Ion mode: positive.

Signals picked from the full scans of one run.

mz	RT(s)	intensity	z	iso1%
338.307	1023	2.5e3	-	-
675.664	1023	2.1e3	1	51
339.330	1023	1.9e3	-	-
338.776	1023	9.9e2	-	-
338.865	1023	8.6e2	-	-
338.618	1023	3.4e2	-	-
321.308	1023	3.3e2	-	-
228.190	1023	3.3e2	-	-
340.350	1023	2.9e2	-	-
614.498	1023	2.6e2	-	-
461.371	1023	2.4e2	-	-
477.401	1023	2.2e2	-	-
552.522	1023	2.2e2	-	-
536.484	1023	2.2e2	-	-
591.513	1023	2.2e2	-	-
602.522	1023	2.1e2	-	-
533.462	1023	2.1e2	-	-
611.506	1023	2.0e2	-	-
543.442	1023	2.0e2	-	-
596.487	1023	1.8e2	-	-
551.505	1023	1.8e2	-	-
228.192	1024	3.4e2	-	-
561.472	1024	2.6e2	-	-
571.459	1024	2.5e2	-	-
592.553	1024	2.4e2	-	-
576.513	1024	2.4e2	-	-
505.426	1024	2.4e2	-	-
564.519	1024	2.3e2	-	-
449.372	1024	2.3e2	-	-
489.395	1024	2.2e2	-	-
566.543	1024	2.1e2	-	-
603.504	1024	2.1e2	-	-
615.498	1024	2.0e2	-	-
509.461	1024	1.9e2	-	-
513.407	1024	1.9e2	-	-
569.465	1024	1.9e2	-	-
501.399	1024	1.9e2	-	-
635.560	1024	1.8e2	-	-
482.413	1024	2.4e2	-	-
557.450	1024	2.4e2	-	-
535.469	1024	2.3e2	-	-
644.543	1024	2.1e2	-	-
632.571	1024	2.1e2	-	-
473.372	1024	2.0e2	-	-
659.541	1024	2.0e2	-	-
538.513	1024	1.9e2	-	-
555.451	1024	1.8e2	-	-
612.507	1024	1.8e2	-	-
498.394	1024	1.8e2	-	-
542.428	1024	1.8e2	-	-
627.521	1024	1.8e2	-	-
503.409	1025	2.3e2	-	-
548.488	1025	2.2e2	-	-
628.525	1025	2.0e2	-	-
451.385	1025	2.0e2	-	-
560.478	1025	2.0e2	-	-
632.578	1025	1.9e2	-	-
494.437	1025	1.8e2	-	-
573.464	1025	2.6e2	-	-
549.475	1025	2.6e2	-	-
572.450	1025	2.6e2	-	-
578.531	1025	2.4e2	-	-
600.493	1025	2.2e2	-	-
455.408	1025	2.1e2	-	-
485.375	1025	1.8e2	1	48
508.451	1025	1.8e2	-	-
599.496	1025	1.8e2	-	-
523.481	1025	1.8e2	-	-
700.569	1025	1.8e2	-	-
440.354	1026	2.7e2	-	-
580.546	1026	2.7e2	-	-
526.425	1026	2.5e2	-	-
590.536	1026	2.3e2	-	-
507.443	1026	2.1e2	-	-
524.485	1026	2.1e2	-	-
475.385	1026	2.1e2	-	-
587.485	1026	2.0e2	-	-
523.473	1026	2.0e2	-	-
612.515	1026	1.9e2	-	-
546.462	1026	1.8e2	-	-
484.378	1026	3.0e2	-	-
606.561	1026	2.6e2	-	-
570.458	1026	2.5e2	-	-
505.428	1026	2.2e2	-	-
542.436	1026	2.1e2	-	-
656.544	1026	2.0e2	-	-
556.443	1026	1.9e2	-	-
636.611	1026	1.8e2	-	-
566.535	1027	2.4e2	-	-
495.436	1027	2.1e2	-	-
485.379	1027	2.0e2	-	-
528.409	1027	2.8e2	-	-
603.515	1027	2.0e2	-	-
646.581	1027	1.9e2	-	-
572.456	1028	2.7e2	-	-
529.421	1028	2.5e2	-	-
521.461	1028	2.1e2	-	-
479.414	1028	2.1e2	-	-
496.439	1028	2.1e2	-	-
468.395	1028	2.0e2	-	-
522.474	1028	2.0e2	-	-
401.280	1028	2.0e2	-	-
575.501	1028	1.9e2	-	-
515.415	1028	1.9e2	-	-
467.412	1028	1.8e2	-	-
578.536	1028	2.6e2	-	-
489.398	1028	2.5e2	1	49
594.570	1028	2.3e2	-	-
503.413	1028	2.2e2	-	-
658.506	1028	1.8e2	-	-
338.333	1029	7.1e2	-	-
604.543	1029	2.3e2	-	-
445.323	1029	2.1e2	-	-
527.422	1029	2.0e2	-	-
487.381	1029	2.0e2	-	-
459.351	1029	1.9e2	1	48
508.457	1029	1.8e2	-	-
608.567	1030	2.7e2	-	-
559.464	1030	2.2e2	-	-
562.495	1030	2.3e2	-	-
593.524	1030	2.3e2	-	-
642.546	1030	1.8e2	-	-
563.473	1031	3.6e2	-	-
564.500	1031	3.1e2	-	-
614.489	1031	2.6e2	-	-
539.470	1031	2.3e2	-	-
468.388	1031	2.1e2	-	-
591.517	1031	2.0e2	-	-
648.600	1031	1.8e2	-	-
556.448	1031	1.9e2	-	-
550.494	1032	2.4e2	-	-
517.418	1032	2.4e2	-	-
531.438	1032	2.2e2	-	-
534.469	1032	2.0e2	-	-
603.526	1032	1.9e2	-	-
572.449	1032	2.5e2	-	-
547.470	1032	2.0e2	-	-
599.507	1032	2.0e2	-	-
393.311	1032	1.9e2	-	-
594.544	1033	3.3e2	-	-
548.479	1033	2.2e2	-	-
634.596	1033	2.1e2	-	-
487.378	1033	2.0e2	-	-
592.557	1034	2.4e2	-	-
503.412	1034	2.2e2	-	-
535.475	1034	2.1e2	-	-
541.437	1034	1.8e2	-	-
562.491	1034	2.3e2	-	-
482.412	1034	2.2e2	-	-
620.582	1035	2.3e2	-	-
618.558	1035	2.2e2	-	-
561.473	1035	2.1e2	-	-
597.505	1035	1.9e2	-	-
622.582	1035	2.4e2	-	-
608.578	1036	2.7e2	-	-
572.454	1036	2.6e2	-	-
536.485	1036	2.3e2	-	-
602.533	1036	2.1e2	-	-
571.462	1036	2.7e2	-	-
538.497	1036	2.4e2	-	-
644.551	1036	2.3e2	-	-
507.439	1036	2.2e2	-	-
656.553	1036	2.0e2	-	-
583.477	1036	1.9e2	-	-
628.533	1036	1.8e2	-	-
551.480	1037	2.5e2	-	-
524.472	1037	2.3e2	-	-
606.569	1037	2.2e2	-	-
648.595	1037	2.0e2	-	-
615.495	1037	1.9e2	-	-
672.569	1037	1.8e2	-	-
580.553	1037	2.6e2	-	-
447.352	1037	1.8e2	-	-
482.407	1038	2.4e2	-	-
519.437	1038	2.2e2	-	-
630.536	1038	2.1e2	-	-
624.575	1038	2.0e2	-	-
523.472	1038	1.8e2	-	-
581.510	1038	2.5e2	-	-
475.387	1038	2.1e2	-	-
449.372	1038	2.1e2	-	-
617.511	1038	2.1e2	-	-
445.320	1038	2.1e2	-	-
628.525	1038	1.9e2	-	-
603.517	1038	1.9e2	-	-
559.469	1038	1.8e2	-	-
548.491	1038	1.8e2	-	-
576.521	1039	2.1e2	-	-
537.475	1040	2.3e2	-	-
636.603	1040	2.1e2	-	-
496.437	1040	2.0e2	-	-
549.478	1041	2.4e2	-	-
606.564	1041	2.4e2	1	57
526.420	1041	1.8e2	-	-
568.517	1042	2.6e2	-	-
656.546	1042	2.0e2	-	-
615.506	1042	1.9e2	-	-
646.580	1042	1.8e2	-	-
577.515	1042	1.8e2	-	-
763.506	1042	3.8e2	-	-
708.507	1042	2.3e2	-	-
764.529	1043	4.6e2	1	50
763.512	1043	3.9e2	-	-
663.454	1043	2.7e2	1	57
694.493	1043	2.5e2	-	-
538.508	1043	1.9e2	-	-
750.514	1043	3.6e2	1	59
576.511	1043	2.3e2	-	-
574.488	1043	2.0e2	-	-
632.569	1044	2.3e2	-	-
561.468	1044	2.2e2	-	-
484.379	1044	3.0e2	-	-
608.571	1044	2.4e2	-	-
605.522	1044	2.2e2	-	-
588.515	1044	1.9e2	-	-
602.525	1044	1.8e2	-	-
612.529	1044	1.8e2	-	-
510.469	1044	1.8e2	-	-
618.559	1045	2.1e2	-	-
473.366	1045	2.0e2	-	-
533.459	1045	1.9e2	-	-
614.494	1045	2.5e2	-	-
552.509	1045	2.4e2	-	-
526.425	1045	2.0e2	-	-
520.453	1045	1.8e2	-	-
606.569	1046	2.3e2	-	-
580.556	1046	2.1e2	-	-
489.399	1046	2.1e2	-	-
522.475	1046	1.9e2	-	-
648.594	1046	1.9e2	-	-
547.473	1046	1.8e2	-	-
542.432	1046	1.8e2	-	-
506.433	1046	1.8e2	-	-
572.450	1046	2.6e2	-	-
610.566	1046	2.4e2	-	-
702.540	1046	1.9e2	-	-
650.604	1046	1.8e2	-	-
519.443	1047	2.3e2	-	-
622.587	1047	2.2e2	-	-
467.415	1047	1.9e2	-	-
816.628	1047	2.3e2	1	50
630.545	1047	2.1e2	-	-
594.578	1047	1.9e2	1	57
564.517	1048	2.6e2	-	-
487.376	1048	1.9e2	-	-
603.509	1048	1.8e2	-	-
616.509	1049	2.5e2	-	-
772.600	1049	2.5e2	1	59
592.547	1049	2.4e2	-	-
599.500	1049	1.8e2	-	-
445.322	1049	2.1e2	-	-
728.581	1050	2.8e2	1	59
537.474	1050	2.0e2	-	-
758.212	1050	1.9e2	1	70
621.562	1050	1.8e2	-	-
636.600	1051	2.0e2	-	-
534.474	1051	1.8e2	-	-
522.475	1051	1.7e2	-	-
684.558	1051	3.3e2	1	63
594.564	1051	2.4e2	-	-
606.559	1051	2.3e2	-	-
548.485	1051	2.3e2	-	-
607.532	1052	2.2e2	-	-
482.413	1052	2.2e2	-	-
589.492	1052	2.1e2	-	-
574.493	1052	2.0e2	-	-
656.543	1052	1.8e2	-	-
523.480	1052	1.8e2	-	-
620.580	1052	2.3e2	-	-
549.485	1052	2.2e2	-	-
508.447	1052	1.8e2	-	-
603.518	1052	1.8e2	-	-
590.522	1053	2.3e2	-	-
641.532	1053	2.2e2	-	-
527.429	1053	1.8e2	-	-
684.192	1053	6.1e2	1	67
615.502	1053	2.1e2	-	-
559.465	1053	1.9e2	-	-
634.599	1053	1.8e2	-	-
573.469	1054	2.6e2	-	-
597.497	1054	2.3e2	-	-
562.492	1054	2.3e2	-	-
700.588	1054	2.0e2	-	-
602.512	1054	2.0e2	-	-
644.552	1054	1.9e2	-	-
588.502	1054	1.9e2	-	-
698.209	1054	1.8e2	-	-
596.506	1054	3.2e2	-	-
550.499	1054	2.2e2	-	-
508.453	1055	2.2e2	-	-
524.482	1055	2.2e2	-	-
533.459	1055	2.1e2	-	-
509.458	1055	1.9e2	-	-
566.521	1055	2.7e2	-	-
522.470	1055	2.2e2	-	-
102.126	1055	1.9e2	-	-
537.485	1055	1.8e2	-	-
557.446	1056	2.7e2	-	-
146.978	1056	3.4e2	-	-
513.408	1056	2.5e2	1	46
103.955	1056	2.3e2	-	-
469.382	1056	2.1e2	-	-
401.279	1057	2.1e2	1	28
445.318	1057	2.7e2	1	30
604.535	1057	2.3e2	-	-
634.586	1057	2.3e2	-	-
593.523	1058	2.0e2	-	-
636.590	1059	2.1e2	-	-
549.485	1059	2.0e2	-	-
672.565	1059	2.0e2	-	-
357.255	1059	1.8e2	1	23
564.513	1059	2.5e2	-	-
586.478	1060	2.2e2	-	-
776.219	1060	1.9e2	1	68
496.433	1060	1.9e2	-	-
578.537	1060	2.4e2	-	-
604.550	1060	2.2e2	-	-
574.490	1060	2.1e2	-	-
524.484	1060	2.0e2	-	-
538.510	1060	1.9e2	-	-
583.479	1060	1.9e2	-	-
531.434	1061	2.8e2	-	-
463.386	1061	2.6e2	-	-
592.553	1061	2.2e2	-	-
547.473	1061	2.1e2	-	-
410.342	1061	2.0e2	-	-
598.507	1061	1.8e2	-	-
498.394	1061	2.1e2	-	-
588.507	1061	1.8e2	-	-
646.588	1061	1.8e2	-	-
491.414	1062	2.4e2	-	-
608.573	1062	2.1e2	-	-
508.452	1062	2.0e2	-	-
628.528	1062	1.9e2	-	-
590.530	1062	2.1e2	-	-
576.520	1062	2.1e2	-	-
618.554	1063	2.2e2	-	-
588.515	1063	1.9e2	-	-
520.449	1063	1.9e2	-	-
481.428	1063	1.8e2	-	-
531.438	1063	2.9e2	-	-
572.458	1063	2.5e2	-	-
594.566	1063	2.4e2	-	-
585.479	1063	2.3e2	-	-
562.497	1063	2.1e2	-	-
467.411	1063	1.9e2	-	-
571.465	1064	2.4e2	-	-
580.549	1064	2.4e2	-	-
507.443	1064	2.3e2	-	-
527.421	1064	1.9e2	-	-
589.501	1064	1.9e2	-	-
407.326	1064	1.9e2	-	-
532.453	1064	1.8e2	-	-
454.375	1064	2.5e2	-	-
451.386	1064	2.4e2	-	-
570.458	1064	2.3e2	-	-
550.507	1064	2.2e2	-	-
501.400	1064	2.1e2	-	-
632.575	1064	2.1e2	-	-
560.482	1064	1.9e2	-	-
552.514	1065	2.5e2	-	-
503.412	1065	2.5e2	-	-
517.426	1065	2.4e2	-	-
523.472	1065	2.4e2	-	-
543.440	1065	2.4e2	-	-
473.365	1065	2.4e2	1	49
557.452	1065	2.3e2	-	-
482.415	1065	2.2e2	-	-
566.540	1065	2.2e2	-	-
608.589	1065	2.1e2	1	46
485.375	1065	2.1e2	1	44
468.396	1065	1.9e2	-	-
618.571	1065	1.9e2	-	-
508.458	1065	1.8e2	-	-
409.341	1065	1.8e2	-	-
535.473	1065	2.6e2	-	-
419.321	1065	2.6e2	-	-
505.428	1065	2.5e2	-	-
545.457	1065	2.5e2	-	-
559.467	1065	2.3e2	-	-
477.401	1065	2.3e2	-	-
587.486	1065	2.3e2	-	-
524.487	1065	2.3e2	-	-
614.493	1065	2.3e2	-	-
538.502	1065	2.2e2	-	-
599.495	1065	2.1e2	-	-
515.414	1065	1.9e2	-	-
555.454	1065	1.9e2	-	-
453.398	1065	1.9e2	-	-
520.458	1065	1.8e2	-	-
510.469	1065	1.8e2	-	-
529.424	1066	2.6e2	-	-
461.371	1066	2.5e2	-	-
521.457	1066	2.5e2	-	-
479.415	1066	2.5e2	-	-
465.398	1066	2.4e2	-	-
493.431	1066	2.3e2	-	-
601.499	1066	2.3e2	-	-
535.467	1066	2.3e2	-	-
509.461	1066	2.1e2	-	-
